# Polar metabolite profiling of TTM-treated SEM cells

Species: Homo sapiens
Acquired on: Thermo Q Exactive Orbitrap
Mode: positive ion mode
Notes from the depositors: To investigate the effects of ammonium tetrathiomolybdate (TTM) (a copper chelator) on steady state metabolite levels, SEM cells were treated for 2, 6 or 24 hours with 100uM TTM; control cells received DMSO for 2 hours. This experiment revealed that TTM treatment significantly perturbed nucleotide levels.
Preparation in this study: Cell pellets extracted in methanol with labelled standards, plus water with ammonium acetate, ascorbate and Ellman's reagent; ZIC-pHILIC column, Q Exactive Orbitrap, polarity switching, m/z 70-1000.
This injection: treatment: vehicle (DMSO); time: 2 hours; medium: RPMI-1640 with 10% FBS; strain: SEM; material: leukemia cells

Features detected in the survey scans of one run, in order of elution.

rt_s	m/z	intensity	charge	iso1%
210	309.127	1.6e5	-	-
211	217.082	4.2e5	-	-
211	301.104	1.8e5	-	-
211	260.125	1.4e5	-	-
212	449.970	8.9e5	-	-
212	155.046	8.0e5	-	-
212	160.043	6.1e5	-	-
212	273.120	6.0e5	-	-
212	242.103	4.9e5	-	-
212	189.087	2.7e5	-	-
212	247.083	1.8e5	-	-
212	181.061	1.8e5	-	-
212	109.101	1.7e5	-	-
212	159.150	1.4e5	-	-
213	197.056	8.6e5	-	-
213	213.099	7.4e5	-	-
213	127.050	6.4e5	-	-
213	215.067	4.0e5	-	-
213	268.082	3.3e5	-	-
213	170.093	2.8e5	-	-
213	172.074	2.8e5	-	-
213	496.342	2.3e5	-	-
213	194.085	1.9e5	-	-
213	139.039	1.8e5	-	-
213	766.538	1.7e5	-	-
213	155.107	1.6e5	-	-
213	362.370	1.5e5	-	-
213	211.181	1.4e5	-	-
215	214.091	6.0e5	-	-
215	150.113	4.5e5	-	-
215	230.066	2.6e5	-	-
215	380.338	2.1e5	-	-
215	208.061	1.4e5	-	-
215	154.087	1.4e5	-	-
215	833.591	1.0e5	-	-
216	262.202	2.0e5	-	-
216	123.081	1.6e5	-	-
216	384.296	1.4e5	-	-
216	254.103	1.4e5	-	-
216	496.422	1.3e5	-	-
217	245.066	2.8e5	-	-
218	459.069	4.7e5	1	30
218	195.077	4.6e5	-	-
218	268.104	4.3e5	-	-
218	428.952	3.2e5	-	-
218	300.202	2.1e5	-	-
218	395.996	1.6e5	-	-
218	403.306	1.5e5	-	-
218	388.255	1.5e5	-	-
218	251.176	1.0e5	-	-
220	841.952	7.6e5	1	40
220	197.073	1.4e5	-	-
220	193.163	1.3e5	-	-
220	169.061	1.3e5	-	-
221	446.005	6.1e5	-	-
221	258.081	1.8e5	-	-
221	237.170	1.7e5	-	-
221	190.050	1.7e5	-	-
221	468.389	1.6e5	-	-
223	446.012	8.0e5	-	-
223	283.093	2.3e5	-	-
223	482.406	2.1e5	-	-
223	154.070	1.7e5	-	-
223	452.396	1.4e5	-	-
223	316.103	1.4e5	-	-
224	257.150	1.2e5	-	-
224	302.197	1.2e5	-	-
225	240.153	1.3e5	-	-
225	308.280	1.0e5	-	-
226	153.103	1.6e5	-	-
226	394.354	1.2e5	-	-
226	174.149	1.2e5	-	-
227	196.127	1.5e5	-	-
228	74.060	2.5e5	-	-
228	526.433	1.8e5	-	-
228	871.944	1.7e5	-	-
228	87.092	1.4e5	-	-
229	185.086	2.6e5	-	-
231	185.085	4.2e5	-	-
231	190.108	4.1e5	-	-
231	180.087	1.5e5	-	-
231	730.540	1.4e5	-	-
231	292.103	1.2e5	-	-
231	448.364	1.1e5	-	-
231	152.035	1.1e5	-	-
232	172.097	1.8e5	-	-
232	766.539	1.3e5	-	-
232	277.201	1.2e5	-	-
232	90.092	1.2e5	-	-
233	128.071	1.4e5	-	-
234	814.690	1.8e5	-	-
234	173.045	1.3e5	-	-
234	783.574	1.0e5	-	-
234	240.143	9.4e4	-	-
235	143.075	7.8e5	-	-
235	134.118	3.4e5	-	-
235	109.053	1.6e5	-	-
235	159.149	1.1e5	-	-
236	154.087	9.9e4	-	-
238	139.051	9.2e5	-	-
